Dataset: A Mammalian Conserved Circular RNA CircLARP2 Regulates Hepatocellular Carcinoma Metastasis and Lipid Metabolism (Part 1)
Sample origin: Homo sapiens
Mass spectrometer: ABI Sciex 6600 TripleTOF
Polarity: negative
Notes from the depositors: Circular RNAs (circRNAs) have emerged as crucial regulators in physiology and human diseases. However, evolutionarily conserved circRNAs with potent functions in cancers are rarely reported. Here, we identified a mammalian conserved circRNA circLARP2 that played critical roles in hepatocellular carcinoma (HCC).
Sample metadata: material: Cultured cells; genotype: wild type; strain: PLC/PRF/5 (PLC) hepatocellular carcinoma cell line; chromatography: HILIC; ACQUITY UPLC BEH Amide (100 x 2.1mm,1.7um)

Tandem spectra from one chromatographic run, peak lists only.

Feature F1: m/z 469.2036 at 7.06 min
│ m/e │ INTENSITY │
│ 128.0347 │ 100 │
│ 140.0340 │ 40 │
│ 160.0024 │ 40 │
│ 179.0437 │ 60 │
│ 225.0463 │ 80 │
│ 227.1020 │ 40 │
│ 227.1084 │ 40 │
│ 239.1106 │ 60 │
│ 254.0825 │ 40 │
│ 272.0848 │ 60 │

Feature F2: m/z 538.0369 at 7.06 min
│ m/e │ INTENSITY │
│ 128.0347 │ 100 │
│ 150.0437 │ 50 │
│ 171.0079 │ 100 │
│ 185.0515 │ 50 │
│ 225.0421 │ 50 │
│ 227.1063 │ 50 │
│ 243.0201 │ 50 │
│ 257.1219 │ 100 │
│ 258.0443 │ 100 │
│ 538.0292 │ 100 │

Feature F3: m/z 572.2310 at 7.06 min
│ m/e │ INTENSITY │
│ 110.0254 │ 12 │
│ 225.0484 │ 12 │
│ 280.0153 │ 12 │
│ 308.1050 │ 24 │
│ 408.1644 │ 100 │
│ 452.1827 │ 18 │
│ 471.1815 │ 18 │
│ 528.0568 │ 18 │
│ 528.1892 │ 30 │
│ 572.2377 │ 62 │

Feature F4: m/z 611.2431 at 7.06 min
│ m/e │ INTENSITY │
│ 134.0452 │ 25 │
│ 269.0754 │ 50 │
│ 280.0200 │ 25 │
│ 308.0927 │ 50 │
│ 325.1202 │ 25 │
│ 381.1801 │ 25 │
│ 390.1427 │ 50 │
│ 528.2021 │ 50 │
│ 572.2209 │ 75 │
│ 611.2396 │ 100 │

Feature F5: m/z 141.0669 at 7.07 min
│ m/e │ INTENSITY │
│ 59.0182 │ 100 │

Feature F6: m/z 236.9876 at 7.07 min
│ m/e │ INTENSITY │
│ 43.0010 │ 100 │
│ 102.9660 │ 4 │
│ 110.0652 │ 4 │
│ 114.9987 │ 4 │
│ 120.9752 │ 20 │
│ 136.9845 │ 4 │
│ 138.9734 │ 8 │
│ 138.9850 │ 12 │
│ 152.0313 │ 4 │
│ 174.9664 │ 4 │

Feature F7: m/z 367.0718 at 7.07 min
│ m/e │ INTENSITY │
│ 61.9875 │ 25 │
│ 113.0721 │ 100 │
│ 120.9767 │ 50 │
│ 138.9850 │ 50 │
│ 143.0446 │ 50 │
│ 165.9667 │ 25 │
│ 167.9821 │ 25 │
│ 191.0516 │ 75 │
│ 207.0446 │ 50 │
│ 323.0660 │ 50 │

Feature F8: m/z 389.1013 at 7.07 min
│ m/e │ INTENSITY │
│ 115.0093 │ 22 │
│ 128.0362 │ 22 │
│ 133.0109 │ 34 │
│ 144.0480 │ 22 │
│ 159.0050 │ 34 │
│ 166.0645 │ 22 │
│ 187.0851 │ 22 │
│ 207.0284 │ 22 │
│ 211.0570 │ 22 │
│ 255.0823 │ 100 │

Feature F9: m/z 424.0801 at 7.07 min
│ m/e │ INTENSITY │
│ 71.0140 │ 50 │
│ 78.9629 │ 50 │
│ 133.0222 │ 50 │
│ 166.0627 │ 50 │
│ 185.0591 │ 50 │
│ 197.0725 │ 100 │
│ 225.0421 │ 50 │
│ 255.0756 │ 100 │
│ 323.0130 │ 50 │

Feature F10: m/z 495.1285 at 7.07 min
│ m/e │ INTENSITY │
│ 114.0529 │ 20 │
│ 118.0489 │ 20 │
│ 128.0346 │ 80 │
│ 141.0667 │ 40 │
│ 185.0572 │ 100 │
│ 225.0442 │ 80 │
│ 229.0798 │ 40 │
│ 247.0297 │ 40 │
│ 247.0893 │ 60 │
│ 269.0615 │ 40 │

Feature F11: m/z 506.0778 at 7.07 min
│ m/e │ INTENSITY │
│ 74.0257 │ 20 │
│ 78.9567 │ 40 │
│ 78.9642 │ 40 │
│ 128.0362 │ 20 │
│ 133.0125 │ 20 │
│ 171.0115 │ 100 │
│ 181.0629 │ 20 │
│ 225.0484 │ 40 │
│ 258.0329 │ 80 │
│ 280.0387 │ 40 │

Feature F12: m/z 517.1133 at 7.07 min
│ m/e │ INTENSITY │
│ 128.0298 │ 10 │
│ 171.0134 │ 19 │
│ 185.0591 │ 19 │
│ 207.0446 │ 48 │
│ 208.0365 │ 10 │
│ 225.0526 │ 100 │
│ 258.0352 │ 10 │
│ 269.0731 │ 99 │
│ 473.0865 │ 29 │
│ 517.1130 │ 48 │

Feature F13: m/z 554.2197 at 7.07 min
│ m/e │ INTENSITY │
│ 83.0116 │ 3 │
│ 142.0498 │ 3 │
│ 171.0667 │ 3 │
│ 202.0707 │ 3 │
│ 207.0304 │ 3 │
│ 225.0315 │ 3 │
│ 225.0484 │ 10 │
│ 269.0661 │ 7 │
│ 326.0912 │ 3 │
│ 554.2172 │ 100 │

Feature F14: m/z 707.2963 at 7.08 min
│ m/e │ INTENSITY │
│ 185.0514 │ 10 │
│ 199.0004 │ 10 │
│ 473.0895 │ 10 │
│ 554.1874 │ 10 │
│ 554.2073 │ 20 │
│ 554.2205 │ 10 │
│ 555.2233 │ 20 │
│ 578.2160 │ 10 │
│ 663.2501 │ 20 │
│ 707.2924 │ 100 │

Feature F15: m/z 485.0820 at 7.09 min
│ m/e │ INTENSITY │
│ 154.0616 │ 13 │
│ 185.0553 │ 26 │
│ 207.0385 │ 13 │
│ 210.9978 │ 13 │
│ 225.0526 │ 98 │
│ 259.0225 │ 26 │
│ 280.0269 │ 26 │
│ 281.0248 │ 26 │
│ 323.0256 │ 40 │
│ 485.0840 │ 100 │

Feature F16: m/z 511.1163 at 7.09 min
│ m/e │ INTENSITY │
│ 128.0346 │ 35 │
│ 143.0496 │ 24 │
│ 175.0222 │ 24 │
│ 185.0514 │ 24 │
│ 185.0591 │ 35 │
│ 203.0667 │ 35 │
│ 247.0937 │ 24 │
│ 254.0757 │ 24 │
│ 272.0870 │ 35 │
│ 304.0610 │ 100 │

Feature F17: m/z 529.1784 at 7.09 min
│ m/e │ INTENSITY │
│ 128.0362 │ 43 │
│ 128.0426 │ 14 │
│ 211.0366 │ 29 │
│ 228.0601 │ 14 │
│ 313.1172 │ 14 │
│ 328.1242 │ 14 │
│ 358.1330 │ 80 │
│ 402.1484 │ 22 │
│ 478.1673 │ 22 │
│ 522.2060 │ 100 │

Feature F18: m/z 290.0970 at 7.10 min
│ m/e │ INTENSITY │
│ 84.0441 │ 50 │
│ 100.9288 │ 50 │
│ 112.0539 │ 50 │
│ 130.0570 │ 50 │
│ 158.0939 │ 50 │
│ 181.0573 │ 100 │

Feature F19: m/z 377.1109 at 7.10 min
│ m/e │ INTENSITY │
│ 74.0245 │ 50 │
│ 78.9580 │ 100 │
│ 128.0378 │ 50 │
│ 133.0141 │ 100 │
│ 143.0497 │ 100 │
│ 177.0375 │ 50 │
│ 179.0418 │ 100 │
│ 210.0844 │ 50 │
│ 243.0157 │ 50 │
│ 272.1057 │ 100 │

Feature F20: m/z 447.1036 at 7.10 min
│ m/e │ INTENSITY │
│ 78.9604 │ 25 │
│ 96.9733 │ 9 │
│ 128.0346 │ 4 │
│ 225.0526 │ 4 │
│ 242.2672 │ 4 │
│ 243.0289 │ 100 │
│ 243.0946 │ 4 │
│ 244.0266 │ 4 │

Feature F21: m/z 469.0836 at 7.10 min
│ m/e │ INTENSITY │
│ 78.9592 │ 24 │
│ 128.0331 │ 6 │
│ 164.0337 │ 6 │
│ 167.0401 │ 6 │
│ 181.0592 │ 12 │
│ 183.0404 │ 12 │
│ 185.0572 │ 24 │
│ 225.0484 │ 100 │
│ 243.0267 │ 49 │
│ 340.0900 │ 12 │

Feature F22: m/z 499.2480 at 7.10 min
│ m/e │ INTENSITY │
│ 115.0470 │ 33 │
│ 171.0097 │ 33 │
│ 183.0423 │ 33 │
│ 225.0484 │ 100 │
│ 225.0611 │ 33 │
│ 233.0784 │ 67 │
│ 243.0289 │ 100 │
│ 469.1218 │ 33 │
│ 499.2518 │ 100 │

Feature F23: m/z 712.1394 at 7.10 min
│ m/e │ INTENSITY │
│ 383.0836 │ 7 │
│ 408.0082 │ 7 │
│ 445.0370 │ 7 │
│ 499.2235 │ 7 │
│ 680.0779 │ 7 │
│ 680.1109 │ 20 │
│ 712.1326 │ 100 │

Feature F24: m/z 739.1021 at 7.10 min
│ m/e │ INTENSITY │
│ 243.0245 │ 100 │
│ 243.1011 │ 50 │
│ 473.0682 │ 50 │
│ 473.0988 │ 75 │
│ 474.0988 │ 25 │
│ 491.0380 │ 25 │
│ 575.0343 │ 75 │
│ 575.0612 │ 50 │
│ 712.1289 │ 50 │
│ 739.0923 │ 50 │

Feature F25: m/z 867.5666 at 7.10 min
│ m/e │ INTENSITY │
│ 243.0223 │ 5 │
│ 473.0774 │ 11 │
│ 823.5250 │ 5 │
│ 867.5548 │ 100 │

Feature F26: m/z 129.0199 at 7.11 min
│ m/e │ INTENSITY │
│ 41.0392 │ 100 │

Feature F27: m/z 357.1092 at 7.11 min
│ m/e │ INTENSITY │
│ 59.0171 │ 100 │
│ 74.0269 │ 50 │
│ 75.0155 │ 100 │
│ 89.0237 │ 50 │
│ 113.0363 │ 100 │
│ 113.0691 │ 100 │
│ 164.0391 │ 100 │
│ 187.0678 │ 100 │
│ 221.0674 │ 100 │
│ 225.0484 │ 100 │

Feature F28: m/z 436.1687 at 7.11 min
│ m/e │ INTENSITY │
│ 157.0620 │ 27 │
│ 174.0884 │ 67 │
│ 316.1205 │ 67 │
│ 328.1218 │ 40 │
│ 346.1388 │ 54 │
│ 358.1304 │ 67 │
│ 376.1490 │ 89 │
│ 388.1469 │ 40 │
│ 406.1541 │ 100 │
│ 436.1623 │ 67 │

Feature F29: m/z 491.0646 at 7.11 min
│ m/e │ INTENSITY │
│ 78.9629 │ 23 │
│ 174.0884 │ 4 │
│ 225.0484 │ 11 │
│ 243.0267 │ 100 │
│ 243.0968 │ 19 │
│ 247.0916 │ 4 │
│ 284.1404 │ 7 │
│ 326.9799 │ 7 │
│ 327.0104 │ 11 │
│ 346.1414 │ 11 │

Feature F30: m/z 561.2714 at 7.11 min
│ m/e │ INTENSITY │
│ 78.9567 │ 33 │
│ 184.0665 │ 100 │
│ 209.0978 │ 33 │
│ 225.0400 │ 33 │
│ 230.9979 │ 33 │
│ 243.0245 │ 100 │
│ 258.0398 │ 33 │
│ 269.0524 │ 33 │
│ 543.2567 │ 67 │
│ 544.2101 │ 67 │

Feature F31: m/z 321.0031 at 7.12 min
│ m/e │ INTENSITY │
│ 59.0128 │ 16 │
│ 78.9592 │ 100 │
│ 89.0131 │ 5 │
│ 96.9650 │ 5 │
│ 100.0343 │ 11 │
│ 146.0431 │ 5 │
│ 156.9440 │ 5 │
│ 284.9723 │ 5 │
│ 302.9814 │ 5 │
│ 303.0059 │ 5 │

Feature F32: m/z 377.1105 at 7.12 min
│ m/e │ INTENSITY │
│ 74.0220 │ 25 │
│ 78.9629 │ 100 │
│ 100.0400 │ 25 │
│ 128.0362 │ 50 │
│ 133.0157 │ 50 │
│ 137.0701 │ 50 │
│ 143.0480 │ 75 │
│ 199.0163 │ 25 │
│ 210.0925 │ 25 │
│ 243.0200 │ 25 │

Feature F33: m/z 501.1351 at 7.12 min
│ m/e │ INTENSITY │
│ 123.0534 │ 33 │
│ 128.0362 │ 67 │
│ 143.0429 │ 33 │
│ 155.0451 │ 33 │
│ 167.0474 │ 33 │
│ 171.0042 │ 33 │
│ 185.0495 │ 67 │
│ 225.0526 │ 67 │
│ 243.0266 │ 67 │
│ 501.1372 │ 100 │

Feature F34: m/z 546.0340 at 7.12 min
│ m/e │ INTENSITY │
│ 119.0311 │ 33 │
│ 185.0553 │ 33 │
│ 243.0266 │ 67 │
│ 254.9432 │ 33 │
│ 294.9350 │ 67 │
│ 299.0783 │ 33 │
│ 299.0880 │ 33 │
│ 338.1389 │ 33 │
│ 381.9458 │ 33 │
│ 381.9705 │ 100 │

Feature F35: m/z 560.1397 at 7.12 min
│ m/e │ INTENSITY │
│ 113.0332 │ 33 │
│ 243.0288 │ 67 │
│ 296.0364 │ 33 │
│ 299.0759 │ 33 │
│ 318.0120 │ 33 │
│ 327.0917 │ 33 │
│ 395.9787 │ 67 │
│ 516.2314 │ 33 │
│ 516.2698 │ 33 │
│ 560.1443 │ 100 │

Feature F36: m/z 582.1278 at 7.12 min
│ m/e │ INTENSITY │
│ 179.0568 │ 33 │
│ 243.0047 │ 33 │
│ 243.0244 │ 67 │
│ 281.0931 │ 33 │
│ 307.0108 │ 100 │
│ 318.0246 │ 67 │
│ 383.1111 │ 33 │
│ 450.0606 │ 33 │
│ 560.1210 │ 33 │
│ 565.0803 │ 33 │

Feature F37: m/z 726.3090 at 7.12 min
│ m/e │ INTENSITY │
│ 318.0220 │ 32 │
│ 341.1039 │ 16 │
│ 388.3434 │ 16 │
│ 461.1788 │ 16 │
│ 505.1969 │ 16 │
│ 625.2354 │ 16 │
│ 682.2635 │ 32 │
│ 682.2855 │ 32 │
│ 683.0785 │ 16 │
│ 726.3164 │ 100 │

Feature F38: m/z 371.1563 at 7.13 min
│ m/e │ INTENSITY │
│ 84.0428 │ 25 │
│ 109.0122 │ 25 │
│ 114.0529 │ 25 │
│ 128.0330 │ 75 │
│ 143.0463 │ 50 │
│ 155.0189 │ 25 │
│ 171.0740 │ 50 │
│ 173.0924 │ 25 │
│ 175.0185 │ 25 │
│ 242.1206 │ 100 │

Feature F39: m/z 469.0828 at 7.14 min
│ m/e │ INTENSITY │
│ 78.9617 │ 18 │
│ 96.0071 │ 12 │
│ 179.0436 │ 47 │
│ 181.0573 │ 18 │
│ 185.0629 │ 18 │
│ 225.0526 │ 100 │
│ 227.1083 │ 18 │
│ 243.0244 │ 78 │
│ 299.0978 │ 18 │
│ 305.0125 │ 18 │

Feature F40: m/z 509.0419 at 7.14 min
│ m/e │ INTENSITY │
│ 78.9604 │ 17 │
│ 161.0545 │ 9 │
│ 171.0060 │ 9 │
│ 196.0697 │ 13 │
│ 243.0266 │ 100 │
│ 326.9722 │ 13 │
│ 328.1242 │ 13 │
│ 344.9711 │ 13 │
│ 358.1330 │ 46 │
│ 478.1950 │ 24 │

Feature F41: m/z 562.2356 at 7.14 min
│ m/e │ INTENSITY │
│ 158.9253 │ 25 │
│ 185.0591 │ 25 │
│ 226.1142 │ 25 │
│ 244.1231 │ 38 │
│ 299.0978 │ 38 │
│ 318.0170 │ 100 │
│ 341.1454 │ 51 │
│ 384.9863 │ 38 │
│ 544.2133 │ 51 │
│ 562.2314 │ 51 │

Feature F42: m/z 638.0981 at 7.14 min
│ m/e │ INTENSITY │
│ 282.0409 │ 33 │
│ 300.0511 │ 67 │
│ 318.0195 │ 67 │
│ 417.0091 │ 100 │
│ 435.0214 │ 33 │
│ 544.2166 │ 67 │
│ 544.2395 │ 33 │
│ 545.2266 │ 33 │
│ 563.0313 │ 33 │
│ 576.2108 │ 33 │

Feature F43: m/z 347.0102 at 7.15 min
│ m/e │ INTENSITY │
│ 78.9592 │ 100 │
│ 88.0388 │ 12 │
│ 128.0315 │ 12 │
│ 129.0287 │ 12 │
│ 154.0617 │ 12 │
│ 328.9751 │ 12 │
│ 328.9904 │ 25 │

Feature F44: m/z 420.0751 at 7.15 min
│ m/e │ INTENSITY │
│ 78.9580 │ 54 │
│ 96.0017 │ 18 │
│ 103.0488 │ 18 │
│ 104.0354 │ 18 │
│ 137.0323 │ 18 │
│ 154.0582 │ 18 │
│ 171.0006 │ 18 │
│ 179.0362 │ 18 │
│ 179.0512 │ 54 │
│ 243.0267 │ 100 │

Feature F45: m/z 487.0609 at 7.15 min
│ m/e │ INTENSITY │
│ 78.9592 │ 17 │
│ 211.0448 │ 8 │
│ 228.0644 │ 8 │
│ 241.0506 │ 15 │
│ 243.0289 │ 100 │
│ 258.0714 │ 16 │
│ 271.1030 │ 8 │
│ 341.1014 │ 11 │
│ 358.1331 │ 32 │
│ 478.1676 │ 23 │

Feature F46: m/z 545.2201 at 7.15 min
│ m/e │ INTENSITY │
│ 78.9592 │ 20 │
│ 96.0044 │ 20 │
│ 179.0531 │ 40 │
│ 243.0289 │ 100 │
│ 299.0882 │ 60 │
│ 358.1252 │ 40 │
│ 381.9652 │ 60 │
│ 478.1676 │ 40 │
│ 487.1383 │ 40 │
│ 545.2269 │ 60 │

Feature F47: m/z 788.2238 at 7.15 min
│ m/e │ INTENSITY │
│ 78.9580 │ 5 │
│ 243.0245 │ 100 │
│ 545.2203 │ 5 │
│ 545.2499 │ 5 │
│ 788.2257 │ 11 │

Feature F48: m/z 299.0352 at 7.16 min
│ m/e │ INTENSITY │
│ 41.9989 │ 50 │
│ 78.9580 │ 50 │
│ 85.0429 │ 50 │
│ 86.0227 │ 50 │
│ 113.0408 │ 100 │
│ 113.0722 │ 50 │
│ 121.0170 │ 50 │
│ 128.0379 │ 50 │
│ 176.0182 │ 50 │

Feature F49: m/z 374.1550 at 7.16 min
│ m/e │ INTENSITY │
│ 59.0160 │ 33 │
│ 88.0401 │ 33 │
│ 130.0859 │ 33 │
│ 148.9922 │ 33 │
│ 153.0605 │ 33 │
│ 170.0941 │ 33 │
│ 197.1259 │ 67 │
│ 222.1259 │ 67 │
│ 223.1197 │ 67 │
│ 241.1291 │ 100 │

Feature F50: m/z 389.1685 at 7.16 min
│ m/e │ INTENSITY │
│ 109.0167 │ 50 │
│ 115.0515 │ 100 │
│ 128.0347 │ 50 │
│ 129.0383 │ 50 │
│ 130.0923 │ 25 │
│ 145.0600 │ 50 │
│ 145.0701 │ 50 │
│ 181.1008 │ 25 │
│ 197.1338 │ 50 │
│ 225.0801 │ 50 │

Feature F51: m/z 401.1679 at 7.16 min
│ m/e │ INTENSITY │
│ 59.0128 │ 100 │
│ 71.0093 │ 50 │
│ 73.0401 │ 50 │
│ 78.9605 │ 50 │
│ 128.0331 │ 100 │
│ 128.0426 │ 100 │
│ 132.0291 │ 100 │
│ 171.0741 │ 100 │
│ 228.0963 │ 100 │
│ 241.1247 │ 100 │

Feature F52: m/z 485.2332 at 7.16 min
│ m/e │ INTENSITY │
│ 78.9592 │ 33 │
│ 114.0544 │ 33 │
│ 115.0530 │ 33 │
│ 128.0299 │ 100 │
│ 145.0617 │ 33 │
│ 154.0582 │ 33 │
│ 180.1151 │ 33 │
│ 185.0535 │ 33 │
│ 243.0202 │ 67 │
│ 370.1668 │ 67 │

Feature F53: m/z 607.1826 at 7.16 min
│ m/e │ INTENSITY │
│ 61.9876 │ 100 │
│ 225.0464 │ 25 │
│ 241.0178 │ 25 │
│ 243.0311 │ 25 │
│ 365.0722 │ 25 │
│ 403.0198 │ 25 │

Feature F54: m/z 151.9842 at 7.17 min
│ m/e │ INTENSITY │
│ 122.0393 │ 100 │

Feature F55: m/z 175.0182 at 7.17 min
│ m/e │ INTENSITY │
│ 41.9998 │ 100 │
│ 59.0128 │ 100 │
│ 69.0001 │ 100 │
│ 78.9630 │ 100 │
│ 88.0387 │ 100 │
│ 114.9686 │ 100 │
│ 122.0300 │ 100 │
│ 132.0307 │ 100 │

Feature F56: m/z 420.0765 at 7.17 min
│ m/e │ INTENSITY │
│ 96.0058 │ 19 │
│ 137.0356 │ 15 │
│ 167.0456 │ 15 │
│ 179.0455 │ 43 │
│ 184.0741 │ 100 │
│ 202.0728 │ 15 │
│ 223.1238 │ 15 │
│ 243.0245 │ 24 │
│ 267.1107 │ 84 │
│ 285.1219 │ 24 │

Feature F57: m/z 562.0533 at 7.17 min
│ m/e │ INTENSITY │
│ 114.0184 │ 4 │
│ 131.0444 │ 18 │
│ 199.0164 │ 13 │
│ 230.9851 │ 13 │
│ 243.0267 │ 18 │
│ 312.9557 │ 9 │
│ 318.0172 │ 100 │
│ 323.0358 │ 13 │
│ 399.1729 │ 9 │
│ 544.2364 │ 9 │

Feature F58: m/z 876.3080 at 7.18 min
│ m/e │ INTENSITY │
│ 199.0144 │ 1 │
│ 220.0825 │ 1 │
│ 290.0831 │ 3 │
│ 299.0784 │ 1 │
│ 318.0197 │ 2 │
│ 328.1193 │ 1 │
│ 424.1499 │ 1 │
│ 489.3177 │ 1 │
│ 873.5872 │ 2 │
│ 876.3013 │ 100 │

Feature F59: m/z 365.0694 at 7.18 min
│ m/e │ INTENSITY │
│ 78.9592 │ 82 │
│ 140.0090 │ 21 │
│ 152.9979 │ 89 │
│ 165.9777 │ 17 │
│ 168.0022 │ 17 │
│ 171.0061 │ 100 │
│ 171.0741 │ 27 │
│ 189.0854 │ 17 │
│ 214.0500 │ 55 │
│ 365.0748 │ 23 │

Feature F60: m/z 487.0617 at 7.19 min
│ m/e │ INTENSITY │
│ 78.9567 │ 28 │
│ 96.0072 │ 4 │
│ 179.0455 │ 4 │
│ 243.0267 │ 100 │
│ 299.0809 │ 4 │

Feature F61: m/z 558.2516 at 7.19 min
│ m/e │ INTENSITY │
│ 78.9617 │ 7 │
│ 128.0347 │ 9 │
│ 146.0415 │ 5 │
│ 201.0972 │ 8 │
│ 210.9958 │ 5 │
│ 243.0245 │ 19 │
│ 346.0526 │ 74 │
│ 347.0570 │ 5 │
│ 429.2031 │ 31 │
│ 558.2472 │ 100 │

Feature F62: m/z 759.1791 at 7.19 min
│ m/e │ INTENSITY │
│ 272.0918 │ 12 │
│ 304.0513 │ 12 │
│ 338.0460 │ 17 │
│ 376.1273 │ 15 │
│ 429.2090 │ 15 │
│ 558.2439 │ 26 │
│ 681.1814 │ 31 │
│ 681.2034 │ 23 │
│ 715.1846 │ 18 │
│ 759.1792 │ 100 │

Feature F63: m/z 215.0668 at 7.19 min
│ m/e │ INTENSITY │
│ 78.9567 │ 100 │

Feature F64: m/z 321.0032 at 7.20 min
│ m/e │ INTENSITY │
│ 59.0107 │ 3 │
│ 78.9592 │ 100 │
│ 99.0615 │ 3 │
│ 100.0386 │ 3 │
│ 143.0464 │ 5 │
│ 156.9353 │ 3 │
│ 177.0339 │ 3 │
│ 284.9773 │ 5 │

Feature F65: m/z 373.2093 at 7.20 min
│ m/e │ INTENSITY │
│ 59.0150 │ 100 │
│ 74.0269 │ 33 │
│ 78.9592 │ 33 │
│ 112.0361 │ 33 │
│ 114.9973 │ 67 │
│ 125.0411 │ 33 │
│ 127.0524 │ 67 │
│ 145.1023 │ 67 │
│ 166.0791 │ 67 │
│ 339.1217 │ 67 │

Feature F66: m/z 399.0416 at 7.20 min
│ m/e │ INTENSITY │
│ 59.0139 │ 10 │
│ 74.0064 │ 10 │
│ 78.9567 │ 100 │
│ 78.9642 │ 66 │
│ 115.0018 │ 10 │
│ 133.0094 │ 19 │
│ 152.9980 │ 19 │
│ 171.0025 │ 51 │
│ 302.9890 │ 29 │
│ 362.9598 │ 29 │

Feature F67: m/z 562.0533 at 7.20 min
│ m/e │ INTENSITY │
│ 64.9505 │ 5 │
│ 230.9830 │ 10 │
│ 243.0246 │ 10 │
│ 296.0415 │ 10 │
│ 311.0869 │ 14 │
│ 318.0123 │ 100 │
│ 440.1302 │ 10 │
│ 447.9916 │ 10 │
│ 519.1956 │ 10 │
│ 544.2432 │ 10 │

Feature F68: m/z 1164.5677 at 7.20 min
│ m/e │ INTENSITY │
│ 243.0312 │ 3 │
│ 318.0198 │ 5 │
│ 440.1184 │ 3 │
│ 448.0065 │ 3 │
│ 518.2291 │ 3 │
│ 1134.5148 │ 3 │
│ 1164.5757 │ 100 │

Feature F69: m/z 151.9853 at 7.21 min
│ m/e │ INTENSITY │
│ 78.9642 │ 100 │
│ 122.0316 │ 100 │

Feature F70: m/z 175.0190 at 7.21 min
│ m/e │ INTENSITY │
│ 41.9971 │ 50 │
│ 59.0161 │ 100 │
│ 78.9592 │ 50 │
│ 88.0441 │ 50 │

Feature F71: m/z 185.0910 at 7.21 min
│ m/e │ INTENSITY │
│ 60.9915 │ 100 │
│ 82.0250 │ 100 │

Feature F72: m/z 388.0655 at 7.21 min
│ m/e │ INTENSITY │
│ 78.9580 │ 61 │
│ 82.0250 │ 12 │
│ 128.0363 │ 100 │
│ 130.0875 │ 37 │
│ 166.9785 │ 85 │
│ 175.0149 │ 25 │
│ 197.1299 │ 37 │
│ 225.1329 │ 25 │
│ 243.1451 │ 25 │
│ 300.0489 │ 61 │

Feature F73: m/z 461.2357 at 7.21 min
│ m/e │ INTENSITY │
│ 78.9592 │ 40 │
│ 96.0086 │ 40 │
│ 128.0347 │ 40 │
│ 132.0307 │ 40 │
│ 210.0825 │ 40 │
│ 243.0246 │ 40 │
│ 293.1258 │ 60 │
│ 299.0907 │ 60 │
│ 364.1547 │ 40 │
│ 417.2046 │ 100 │

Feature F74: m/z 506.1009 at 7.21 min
│ m/e │ INTENSITY │
│ 78.9518 │ 25 │
│ 96.9734 │ 25 │
│ 128.0379 │ 50 │
│ 149.0369 │ 50 │
│ 201.0276 │ 50 │
│ 224.0694 │ 50 │
│ 243.0312 │ 50 │
│ 249.0570 │ 100 │
│ 272.0919 │ 50 │
│ 387.1898 │ 50 │

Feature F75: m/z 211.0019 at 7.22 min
│ m/e │ INTENSITY │
│ 78.9617 │ 100 │

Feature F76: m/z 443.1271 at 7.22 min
│ m/e │ INTENSITY │
│ 78.9579 │ 42 │
│ 93.0427 │ 21 │
│ 110.0711 │ 21 │
│ 127.0523 │ 32 │
│ 128.0362 │ 42 │
│ 137.0322 │ 21 │
│ 154.0634 │ 100 │
│ 243.0309 │ 32 │
│ 357.0939 │ 21 │
│ 443.1299 │ 21 │

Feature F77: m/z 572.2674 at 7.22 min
│ m/e │ INTENSITY │
│ 100.0427 │ 25 │
│ 210.0008 │ 25 │
│ 243.0266 │ 25 │
│ 255.1092 │ 50 │
│ 290.0877 │ 25 │
│ 315.1668 │ 25 │
│ 536.2378 │ 50 │
│ 554.2402 │ 100 │
│ 554.2667 │ 50 │
│ 555.2563 │ 50 │

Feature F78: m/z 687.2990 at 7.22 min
│ m/e │ INTENSITY │
│ 134.0500 │ 18 │
│ 527.2367 │ 18 │
│ 528.2244 │ 18 │
│ 554.2601 │ 18 │
│ 572.2643 │ 100 │
│ 605.9738 │ 18 │
│ 627.9752 │ 18 │
│ 643.1470 │ 18 │
│ 643.2610 │ 18 │
│ 669.2125 │ 18 │

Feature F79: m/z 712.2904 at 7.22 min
│ m/e │ INTENSITY │
│ 100.0034 │ 33 │
│ 208.1013 │ 33 │
│ 240.0914 │ 33 │
│ 461.1817 │ 67 │
│ 491.1748 │ 67 │
│ 491.1935 │ 100 │
│ 572.2509 │ 33 │
│ 668.2424 │ 67 │
│ 682.2743 │ 67 │
│ 687.2861 │ 100 │

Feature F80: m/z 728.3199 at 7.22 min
│ m/e │ INTENSITY │
│ 243.0287 │ 50 │
│ 346.0602 │ 50 │
│ 381.0867 │ 25 │
│ 399.0772 │ 25 │
│ 684.2761 │ 100 │
│ 684.2981 │ 75 │
│ 698.3148 │ 100 │
│ 712.2523 │ 50 │
│ 712.2748 │ 50 │
│ 712.3086 │ 50 │

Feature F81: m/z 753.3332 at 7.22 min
│ m/e │ INTENSITY │
│ 311.1336 │ 8 │
│ 344.9736 │ 8 │
│ 346.0419 │ 8 │
│ 365.0800 │ 8 │
│ 462.1720 │ 8 │
│ 486.8805 │ 8 │
│ 509.0540 │ 8 │
│ 728.1389 │ 51 │
│ 728.3512 │ 15 │
│ 753.3284 │ 100 │

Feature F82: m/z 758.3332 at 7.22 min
│ m/e │ INTENSITY │
│ 272.0916 │ 5 │
│ 304.0683 │ 5 │
│ 306.0685 │ 2 │
│ 376.1352 │ 2 │
│ 454.1028 │ 5 │
│ 454.1177 │ 2 │
│ 643.2859 │ 7 │
│ 681.1957 │ 5 │
│ 715.1691 │ 5 │
│ 758.3350 │ 100 │

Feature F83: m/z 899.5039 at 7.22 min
│ m/e │ INTENSITY │
│ 540.0320 │ 9 │
│ 681.1884 │ 9 │
│ 758.3311 │ 19 │
│ 830.0740 │ 19 │
│ 830.1186 │ 9 │
│ 830.4222 │ 9 │
│ 855.4539 │ 9 │
│ 855.4908 │ 28 │
│ 856.4734 │ 9 │
│ 899.5045 │ 100 │

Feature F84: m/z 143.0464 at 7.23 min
│ m/e │ INTENSITY │
│ 59.0171 │ 100 │

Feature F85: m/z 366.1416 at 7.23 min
│ m/e │ INTENSITY │
│ 96.9581 │ 67 │
│ 99.9978 │ 33 │
│ 113.0362 │ 100 │
│ 114.0589 │ 33 │
│ 124.0358 │ 33 │
│ 141.0650 │ 33 │
│ 154.0546 │ 33 │
│ 196.0598 │ 67 │
│ 196.0736 │ 67 │
│ 251.1055 │ 67 │

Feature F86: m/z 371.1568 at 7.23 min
│ m/e │ INTENSITY │
│ 59.0138 │ 25 │
│ 78.9604 │ 50 │
│ 96.9636 │ 75 │
│ 127.0491 │ 25 │
│ 128.0330 │ 100 │
│ 145.0599 │ 50 │
│ 225.0757 │ 25 │
│ 242.1074 │ 25 │
│ 242.1205 │ 25 │
│ 251.1144 │ 25 │

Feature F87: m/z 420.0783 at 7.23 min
│ m/e │ INTENSITY │
│ 78.9554 │ 100 │
│ 96.9581 │ 100 │
│ 154.0616 │ 50 │
│ 162.8839 │ 50 │
│ 178.8763 │ 50 │
│ 200.9337 │ 50 │
│ 218.9456 │ 100 │
│ 243.0112 │ 50 │
│ 243.0309 │ 100 │
│ 244.0264 │ 50 │

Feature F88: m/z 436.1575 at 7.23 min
│ m/e │ INTENSITY │
│ 58.0303 │ 33 │
│ 74.0220 │ 33 │
│ 78.9592 │ 33 │
│ 88.0453 │ 67 │
│ 97.0383 │ 33 │
│ 132.0258 │ 100 │
│ 156.0773 │ 67 │
│ 243.0331 │ 67 │
│ 272.0800 │ 100 │
│ 316.1154 │ 67 │

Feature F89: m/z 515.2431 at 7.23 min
│ m/e │ INTENSITY │
│ 96.9608 │ 12 │
│ 115.0062 │ 25 │
│ 200.1080 │ 25 │
│ 286.1856 │ 25 │
│ 399.2400 │ 62 │
│ 400.2176 │ 49 │
│ 426.0212 │ 25 │
│ 471.2300 │ 37 │
│ 471.2849 │ 25 │
│ 515.2485 │ 100 │

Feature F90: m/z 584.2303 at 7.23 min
│ m/e │ INTENSITY │
│ 96.9594 │ 10 │
│ 243.0244 │ 15 │
│ 312.9481 │ 10 │
│ 318.0119 │ 10 │
│ 399.2428 │ 10 │
│ 400.2261 │ 10 │
│ 403.0026 │ 10 │
│ 515.2389 │ 10 │
│ 540.1985 │ 20 │
│ 584.2220 │ 100 │

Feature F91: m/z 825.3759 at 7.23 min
│ m/e │ INTENSITY │
│ 304.0634 │ 11 │
│ 318.0144 │ 11 │
│ 540.0516 │ 22 │
│ 540.1854 │ 22 │
│ 581.2269 │ 22 │
│ 584.2152 │ 22 │
│ 727.2480 │ 22 │
│ 745.2628 │ 33 │
│ 781.3365 │ 44 │
│ 825.3644 │ 100 │

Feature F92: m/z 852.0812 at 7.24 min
│ m/e │ INTENSITY │
│ 78.9604 │ 19 │
│ 810.0677 │ 19 │
│ 816.0215 │ 19 │
│ 830.0781 │ 19 │
│ 830.1105 │ 74 │
│ 852.0749 │ 100 │

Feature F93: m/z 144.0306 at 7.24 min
│ m/e │ INTENSITY │
│ 99.9318 │ 100 │

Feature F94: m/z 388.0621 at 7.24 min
│ m/e │ INTENSITY │
│ 78.9579 │ 100 │
│ 96.9636 │ 67 │
│ 128.0314 │ 13 │
│ 152.9979 │ 17 │
│ 166.9784 │ 26 │
│ 171.0042 │ 53 │
│ 178.8857 │ 17 │
│ 214.0438 │ 40 │
│ 281.0861 │ 17 │
│ 300.0487 │ 42 │

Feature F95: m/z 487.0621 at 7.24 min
│ m/e │ INTENSITY │
│ 78.9592 │ 19 │
│ 243.0266 │ 100 │

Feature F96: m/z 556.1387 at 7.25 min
│ m/e │ INTENSITY │
│ 226.0846 │ 73 │
│ 260.0752 │ 37 │
│ 272.9547 │ 45 │
│ 328.0454 │ 84 │
│ 346.0525 │ 27 │
│ 346.1205 │ 29 │
│ 380.1109 │ 36 │
│ 408.0082 │ 40 │
│ 426.0185 │ 37 │
│ 540.0485 │ 100 │

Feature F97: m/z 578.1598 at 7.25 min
│ m/e │ INTENSITY │
│ 226.0825 │ 67 │
│ 243.0266 │ 100 │
│ 260.0706 │ 31 │
│ 334.1227 │ 21 │
│ 346.0577 │ 58 │
│ 346.1205 │ 17 │
│ 378.0973 │ 17 │
│ 463.9774 │ 26 │
│ 505.9742 │ 21 │
│ 540.0452 │ 71 │

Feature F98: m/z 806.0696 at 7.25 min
│ m/e │ INTENSITY │
│ 272.9593 │ 3 │
│ 282.0433 │ 15 │
│ 300.0463 │ 4 │
│ 323.0358 │ 5 │
│ 361.9991 │ 10 │
│ 384.9808 │ 31 │
│ 402.9886 │ 13 │
│ 540.0616 │ 4 │
│ 606.0640 │ 100 │
│ 607.0848 │ 7 │

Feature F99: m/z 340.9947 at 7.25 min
│ m/e │ INTENSITY │
│ 79.9575 │ 3 │
│ 96.9609 │ 100 │

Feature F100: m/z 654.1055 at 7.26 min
│ m/e │ INTENSITY │
│ 96.9581 │ 100 │
│ 346.0551 │ 5 │
│ 346.1205 │ 10 │
│ 378.1001 │ 14 │
│ 380.1054 │ 15 │
│ 436.0977 │ 14 │
│ 442.0688 │ 9 │
│ 556.1409 │ 63 │
│ 558.0678 │ 15 │
│ 654.1085 │ 7 │
